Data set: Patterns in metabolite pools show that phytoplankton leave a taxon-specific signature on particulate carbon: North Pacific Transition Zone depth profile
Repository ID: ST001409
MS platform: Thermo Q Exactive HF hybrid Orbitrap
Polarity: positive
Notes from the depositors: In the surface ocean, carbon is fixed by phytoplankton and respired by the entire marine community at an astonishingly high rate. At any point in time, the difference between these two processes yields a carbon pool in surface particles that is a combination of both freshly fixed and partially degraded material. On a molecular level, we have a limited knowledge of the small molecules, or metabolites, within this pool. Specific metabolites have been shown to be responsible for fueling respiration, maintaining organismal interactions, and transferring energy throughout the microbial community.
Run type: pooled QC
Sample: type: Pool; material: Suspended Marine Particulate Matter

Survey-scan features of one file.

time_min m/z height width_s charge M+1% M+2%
17.08 203.998 3.4e4 12 - - -
17.08 209.026 3.4e4 34 - - -
17.08 232.119 3.3e4 61 - - -
17.10 353.207 4.3e4 33 - - -
17.10 249.185 4.1e4 42 - - -
17.10 155.107 4.1e4 82 - - -
17.11 223.097 3.6e4 34 - - -
17.11 167.043 3.2e4 8 - - -
17.11 82.066 3.2e4 13 - - -
17.11 140.118 3.0e4 81 - - -
17.14 199.181 3.9e4 89 - - -
17.17 211.097 3.1e4 33 - - -
17.19 83.018 3.3e4 11 - - -
17.22 115.059 8.0e4 24 - - -
17.22 129.077 4.3e4 45 - - -
17.22 157.980 3.7e4 35 - - -
17.22 213.094 3.5e4 24 - - -
17.22 183.994 3.4e4 132 - - -
17.22 97.001 3.3e4 24 - - -
17.22 180.113 3.0e4 42 - - -
17.23 130.086 1.2e5 40 - - -
17.23 251.135 3.4e4 5 - - -
17.23 76.076 3.3e4 53 - - -
17.25 147.113 1.4e5 24 - - -
17.25 105.954 1.2e5 14 - - -
17.25 142.048 6.1e4 90 - - -
17.25 120.102 3.2e4 73 - - -
17.26 733.851 3.7e4 11 - - -
17.26 413.997 3.6e4 55 - - -
17.26 272.009 3.4e4 6 - - -
17.28 280.999 4.7e4 12 - - -
17.28 370.991 4.3e4 46 - - -
17.28 177.055 3.9e4 117 - - -
17.28 227.516 3.9e4 10 - - -
17.28 190.108 3.3e4 9 - - -
17.28 116.082 3.1e4 24 - - -
17.28 327.001 3.0e4 14 - - -
17.29 183.036 7.1e4 60 - - -
17.29 126.077 4.2e4 89 - - -
17.29 313.176 3.7e4 24 - - -
17.29 117.102 3.4e4 77 - - -
17.29 223.021 3.4e4 33 - - -
17.29 243.207 3.1e4 13 - - -
17.32 210.087 4.0e4 49 - - -
17.32 223.097 3.2e4 18 - - -
17.32 145.076 3.1e4 5 - - -
17.32 187.004 3.1e4 15 - - -
17.34 136.076 4.0e4 14 - - -
17.34 456.884 3.6e4 20 - - -
17.34 222.024 3.0e4 14 - - -
17.35 165.008 3.8e4 35 - - -
17.35 201.044 3.2e4 7 - - -
17.35 731.853 3.1e4 23 - - -
17.37 324.846 8.8e4 26 - - -
17.37 99.092 4.1e4 72 - - -
17.37 178.098 3.2e4 10 - - -
17.40 115.060 6.6e4 13 - - -
17.40 139.028 5.0e4 13 - - -
17.40 456.959 4.0e4 72 - - -
17.41 181.048 5.2e4 4 - - -
17.41 256.264 4.4e4 52 - - -
17.41 123.965 3.7e4 13 - - -
17.41 153.102 3.1e4 69 - - -
17.43 95.049 4.6e4 22 - - -
17.43 181.122 3.8e4 52 - - -
17.43 399.911 3.4e4 33 - - -
17.43 153.091 3.1e4 39 - - -
17.44 156.038 3.5e4 7 - - -
17.44 603.894 3.3e4 27 - - -
17.44 190.050 3.3e4 40 - - -
17.46 118.035 1.1e5 62 - - -
17.46 226.034 3.9e4 73 - - -
17.46 161.096 3.3e4 12 - - -
17.47 444.867 6.5e4 25 - - -
17.47 322.848 6.3e4 21 - - -
17.47 154.098 4.2e4 243 - - -
17.47 605.893 3.1e4 13 - - -
17.49 105.954 1.1e5 31 - - -
17.49 442.869 7.1e4 23 - - -
17.49 160.097 6.7e4 23 - - -
17.49 122.097 4.2e4 32 - - -
17.49 249.185 3.7e4 18 - - -
17.50 326.844 3.8e4 31 - - -
17.53 731.853 4.1e4 16 - - -
17.53 173.992 3.8e4 16 - - -
17.53 399.969 3.3e4 20 - - -
17.53 98.995 3.1e4 20 - - -
17.55 115.061 8.3e4 13 - - -
17.56 651.880 3.0e4 8 - - -
17.61 208.074 4.1e4 114 - - -
17.61 604.895 4.0e4 9 - - -
17.61 139.988 3.2e4 10 - - -
17.62 168.050 3.6e4 49 - - -
17.64 194.060 1.4e5 335 - - -
17.64 84.045 4.6e4 165 - - -
17.64 209.026 3.4e4 19 - - -
17.65 225.038 3.5e4 14 - - -
17.65 365.207 3.5e4 69 - - -
17.65 128.019 3.4e4 21 - - -
17.65 251.985 3.4e4 60 - - -
17.65 164.178 3.3e4 7 - - -
17.65 141.091 3.3e4 37 - - -
17.65 187.999 3.1e4 6 - - -
17.67 201.044 4.5e4 22 - - -
17.67 95.049 3.9e4 10 - - -
17.67 189.114 3.8e4 22 - - -
17.67 711.880 3.7e4 14 - - -
17.67 173.992 3.2e4 8 - - -
17.67 153.039 3.2e4 46 - - -
17.67 127.062 3.1e4 29 - - -
17.70 517.177 3.9e4 9 - - -
17.70 211.097 3.8e4 32 - - -
17.70 213.094 3.7e4 8 - - -
17.70 123.112 3.6e4 7 - - -
17.70 63.058 3.0e4 40 - - -
17.71 165.102 4.1e4 54 - - -
17.73 217.107 4.6e4 77 - - -
17.73 167.154 3.9e4 44 - - -
17.73 284.004 3.3e4 14 - - -
17.73 134.071 3.2e4 12 - - -
17.74 96.056 3.6e4 144 - - -
17.76 180.159 4.1e4 5 - - -
17.76 399.911 3.5e4 19 - - -
17.76 97.001 3.4e4 8 - - -
17.76 101.108 3.1e4 9 - - -
17.77 130.098 5.2e4 64 - - -
17.77 229.016 3.6e4 23 - - -
17.77 282.973 3.0e4 9 - - -
17.79 397.912 3.4e4 7 - - -
17.79 455.962 3.3e4 53 - - -
17.79 152.071 3.2e4 23 - - -
17.80 128.093 3.8e4 61 - - -
17.80 187.127 3.5e4 37 - - -
17.80 185.096 3.2e4 38 - - -
17.80 584.919 3.1e4 9 - - -
17.82 111.067 6.6e4 133 - - -
17.82 147.931 3.7e4 23 - - -
17.82 289.984 3.2e4 47 - - -
17.82 139.988 3.1e4 42 - - -
17.83 190.050 3.7e4 5 - - -
17.83 170.118 3.4e4 57 - - -
17.83 126.091 3.3e4 58 - - -
17.85 65.012 3.5e4 124 - - -
17.88 167.107 3.0e4 66 - - -
17.90 238.115 7.2e4 18 - - -
17.90 227.519 4.5e4 39 - - -
17.90 501.950 3.1e4 52 - - -
17.91 142.048 5.7e4 33 - - -
17.91 480.940 3.9e4 30 - - -
17.91 733.853 3.4e4 31 - - -
17.91 157.980 3.2e4 22 - - -
17.93 176.122 1.1e5 23 - - -
17.93 105.034 3.7e4 52 - - -
17.94 203.037 5.9e4 30 - - -
17.96 97.076 1.7e5 54 - - -
17.96 454.961 5.7e4 139 - - -
17.96 267.977 4.6e4 42 - - -
17.97 176.025 4.5e4 16 - - -
17.97 227.516 3.6e4 13 - - -
17.97 734.853 3.6e4 10 - - -
17.97 193.109 3.5e4 14 - - -
17.99 139.028 5.1e4 26 - - -
17.99 74.531 4.3e4 45 - - -
17.99 141.001 3.6e4 147 - - -
17.99 128.071 3.3e4 90 - - -
17.99 225.038 3.2e4 10 - - -
18.00 97.065 3.4e4 6 - - -
18.00 101.985 3.3e4 41 - - -
18.02 183.032 6.5e4 14 - - -
18.02 99.092 4.5e4 58 - - -
18.02 189.062 3.4e4 51 - - -
18.03 169.122 3.3e4 7 - - -
18.03 232.119 3.2e4 5 - - -
18.05 137.071 3.8e4 183 - - -
18.05 711.880 3.3e4 20 - - -
18.05 156.138 3.2e4 39 - - -
18.06 413.997 4.0e4 61 - - -
18.08 277.890 3.5e4 18 - - -
18.12 115.059 9.3e4 14 - - -
18.12 183.036 6.4e4 14 - - -
18.15 122.097 3.6e4 17 - - -
18.17 115.060 7.3e4 10 - - -
18.17 732.855 3.0e4 9 - - -
18.18 63.064 1.5e5 266 - - -
18.18 605.893 3.6e4 40 - - -
18.18 528.354 3.0e4 25 - - -
18.20 168.113 3.5e4 55 - - -
18.20 138.103 3.4e4 20 - - -
18.20 222.024 3.2e4 19 - - -
18.21 181.082 8.9e4 241 - - -
18.21 280.002 5.3e4 51 - - -
18.21 95.049 5.0e4 16 - - -
18.21 104.107 3.7e4 42 - - -
18.21 210.087 3.4e4 23 - - -
18.21 156.038 3.3e4 29 - - -
18.23 105.954 1.2e5 63 - - -
18.23 192.889 6.2e4 121 - - -
18.23 650.883 4.2e4 30 - - -
18.23 504.913 3.5e4 18 - - -
18.24 142.098 3.9e4 138 - - -
18.24 96.081 3.3e4 15 - - -
18.24 123.112 3.2e4 15 - - -
18.24 164.178 3.1e4 14 - - -
18.26 500.949 7.3e4 220 - - -
18.26 272.010 3.6e4 5 - - -
18.26 282.973 3.4e4 47 - - -
18.26 453.974 3.0e4 5 - - -
18.30 115.123 4.4e4 82 - - -
18.30 187.999 3.8e4 39 - - -
18.30 270.279 3.7e4 72 - - -
18.30 817.821 3.6e4 18 - - -
18.30 213.094 3.6e4 7 - - -
18.30 178.986 3.5e4 23 - - -
18.30 399.911 3.3e4 15 - - -
18.30 169.122 3.3e4 20 - - -
18.32 710.879 4.5e4 34 - - -
18.32 111.039 4.3e4 66 - - -
18.32 129.077 4.1e4 67 - - -
18.32 126.091 3.5e4 19 - - -
18.33 225.037 3.4e4 10 - - -
18.33 312.910 3.2e4 5 - - -
18.38 154.005 3.8e4 81 - - -
18.38 161.096 3.6e4 6 - - -
18.39 324.846 9.1e4 116 - - -
18.39 279.001 8.4e4 307 - - -
18.39 164.178 3.7e4 5 - - -
18.41 223.097 3.3e4 13 - - -
18.41 123.112 3.0e4 4 - - -
18.42 227.517 4.4e4 31 - - -
18.44 165.009 3.1e4 33 - - -
18.45 119.084 3.4e4 173 - - -
18.47 458.882 3.3e4 38 - - -
18.48 88.051 3.4e4 18 - - -
18.50 365.207 3.6e4 23 - - -
18.50 733.853 3.2e4 31 - - -
18.51 395.008 4.6e4 309 - - -
18.51 74.531 3.4e4 38 - - -
18.53 90.055 4.5e4 296 - - -
18.53 480.940 4.5e4 22 - - -
18.53 213.094 3.9e4 21 - - -
18.53 123.964 3.7e4 32 - - -
18.53 501.949 3.6e4 31 - - -
18.56 209.070 5.2e4 18 - - -
18.56 117.102 3.1e4 17 - - -
18.57 455.961 3.6e4 16 - - -
18.57 462.147 3.4e4 39 - - -
18.59 76.076 3.1e4 25 - - -
18.59 116.118 3.0e4 13 - - -
18.60 115.059 9.0e4 30 - - -
18.60 201.044 3.8e4 20 - - -
18.60 193.066 3.6e4 5 - - -
18.60 153.091 3.3e4 49 - - -
18.60 523.896 3.2e4 15 - - -
18.60 193.058 3.2e4 48 - - -
18.62 98.995 4.0e4 25 - - -
18.63 82.066 4.6e4 24 - - -
18.63 108.058 3.8e4 5 - - -
18.63 277.890 3.1e4 31 - - -
18.65 123.112 4.3e4 5 - - -
18.65 164.178 3.7e4 5 - - -
18.65 119.069 3.7e4 32 - - -
18.68 353.207 3.2e4 12 - - -
18.69 102.022 1.3e5 100 - - -
18.69 95.049 4.5e4 33 - - -
18.69 211.097 4.1e4 51 - - -
18.69 227.024 3.7e4 105 - - -
18.69 232.119 3.7e4 46 - - -
18.69 399.969 3.4e4 5 - - -
18.69 120.102 3.2e4 20 - - -
18.71 440.996 5.3e4 21 - - -
18.71 201.001 3.6e4 11 - - -
18.71 496.918 3.5e4 144 - - -
18.71 223.097 3.3e4 25 - - -
18.71 181.122 3.3e4 42 - - -
18.71 817.822 3.2e4 9 - - -
18.71 83.018 3.0e4 37 - - -
18.72 126.091 3.7e4 14 - - -
18.74 731.853 4.0e4 45 - - -
18.74 458.971 3.4e4 22 - - -
18.74 816.823 3.3e4 23 - - -
18.74 107.086 3.0e4 21 - - -
18.75 732.854 3.6e4 17 - - -
18.75 455.961 3.6e4 6 - - -
18.75 76.076 3.5e4 4 - - -
18.75 126.075 3.2e4 15 - - -
18.75 65.012 3.0e4 29 - - -
18.77 115.059 8.2e4 36 - - -
18.77 353.981 5.1e4 73 - - -
18.78 195.121 4.0e4 10 - - -
18.78 157.980 3.8e4 102 - - -
18.78 108.058 3.2e4 11 - - -
18.83 126.077 3.2e4 33 - - -
18.83 456.885 3.1e4 31 - - -
18.84 528.353 3.5e4 33 - - -
18.86 442.869 7.2e4 127 - - -
18.86 208.074 4.0e4 41 - - -
18.86 82.066 3.5e4 14 - - -
18.86 101.985 3.3e4 52 - - -
18.87 223.021 3.7e4 20 - - -
18.87 155.107 3.7e4 109 - - -
18.87 147.113 3.4e4 60 - - -
18.87 139.075 3.2e4 9 - - -
18.89 649.883 6.9e4 52 - - -
18.90 115.060 7.1e4 7 - - -
18.90 626.909 5.1e4 53 - - -
18.90 95.049 4.9e4 16 - - -
18.90 120.091 4.7e4 213 - - -
18.90 354.940 4.5e4 24 - - -
18.90 247.167 4.0e4 64 - - -
18.90 156.138 3.2e4 22 - - -
18.90 126.091 3.0e4 18 - - -
18.92 227.520 4.5e4 31 - - -
18.92 167.107 3.6e4 32 - - -
18.92 312.910 3.2e4 10 - - -
18.93 282.973 3.9e4 39 - - -
18.95 221.897 7.0e4 210 - - -
18.95 354.978 5.1e4 43 - - -
18.95 150.103 3.9e4 23 - - -
18.95 114.055 3.1e4 15 - - -
18.96 97.065 4.2e4 29 - - -
18.96 128.071 3.5e4 28 - - -
18.96 101.108 3.3e4 5 - - -
18.96 734.853 3.3e4 9 - - -
18.96 104.107 3.2e4 15 - - -
18.98 499.952 6.3e4 145 - - -
18.98 139.028 4.6e4 6 - - -
18.98 170.118 4.0e4 40 - - -
18.98 189.114 3.1e4 14 - - -
18.98 154.044 3.0e4 32 - - -
18.99 712.878 5.0e4 89 1 64 -
18.99 206.077 3.8e4 14 - - -
18.99 213.094 3.6e4 11 - - -
18.99 270.279 3.4e4 32 - - -
19.01 187.999 4.3e4 41 - - -
19.01 84.045 3.7e4 26 - - -
19.02 179.997 3.2e4 13 - - -
19.02 165.008 3.1e4 13 - - -
19.04 243.017 7.0e4 202 - - -
19.04 365.207 3.5e4 36 - - -
19.04 605.893 3.2e4 29 - - -
19.07 98.995 3.7e4 64 - - -
19.07 180.159 3.6e4 16 - - -
19.07 154.005 3.3e4 70 - - -
19.08 455.962 3.1e4 13 - - -
19.10 733.853 4.7e4 14 - - -
19.10 272.009 4.3e4 59 - - -
19.10 266.223 3.5e4 55 - - -
19.11 183.032 5.7e4 12 - - -
19.11 225.038 3.8e4 16 - - -
19.11 222.024 3.2e4 19 - - -
19.13 444.867 5.8e4 110 - - -
19.13 140.997 3.3e4 34 - - -
19.13 582.920 3.3e4 19 - - -
19.13 229.016 3.3e4 70 - - -
19.14 194.887 6.1e4 38 - - -
19.14 149.931 3.8e4 10 - - -
19.14 189.062 3.8e4 65 - - -
19.14 227.024 3.4e4 172 - - -
19.14 187.127 3.2e4 7 - - -
19.16 105.034 3.0e4 45 - - -
19.17 458.883 3.3e4 16 - - -
19.17 120.982 3.3e4 52 - - -
19.19 504.913 3.4e4 17 - - -
19.19 456.885 3.2e4 22 - - -
19.19 277.890 3.0e4 47 - - -
19.19 73.077 3.0e4 15 - - -
19.20 232.984 5.3e4 40 - - -
19.20 227.516 4.4e4 52 - - -
19.20 135.067 4.0e4 109 - - -
19.20 156.983 3.9e4 23 - - -
19.22 396.005 4.1e4 65 - - -
19.22 213.094 3.6e4 14 - - -
19.22 138.091 3.0e4 66 - - -
19.23 124.076 4.0e4 164 - - -
19.25 86.097 4.1e4 148 - - -
19.27 142.098 4.6e4 16 - - -
19.27 185.096 4.3e4 90 - - -
19.27 141.091 3.4e4 33 - - -
19.28 209.026 3.9e4 89 - - -
19.28 165.102 3.4e4 27 - - -
19.28 206.077 3.0e4 19 - - -
19.30 322.848 5.9e4 50 - - -
19.30 181.122 3.4e4 10 - - -
19.30 140.118 3.3e4 14 - - -
19.30 210.087 3.3e4 60 - - -
19.31 199.181 4.3e4 146 - - -
19.32 502.915 6.0e4 26 - - -
19.32 123.112 4.0e4 8 - - -
19.32 141.001 3.9e4 93 - - -
19.32 164.177 3.9e4 8 - - -
19.32 456.959 3.5e4 73 - - -
19.34 219.899 7.9e4 108 - - -
19.34 817.821 4.2e4 22 - - -
19.34 413.997 3.6e4 36 - - -
19.34 134.118 3.5e4 12 - - -
19.36 227.520 4.3e4 9 - - -
19.36 604.896 3.6e4 48 - - -
19.37 167.050 5.4e4 10 - - -
19.37 344.929 4.8e4 14 - - -
19.39 183.032 5.3e4 5 - - -
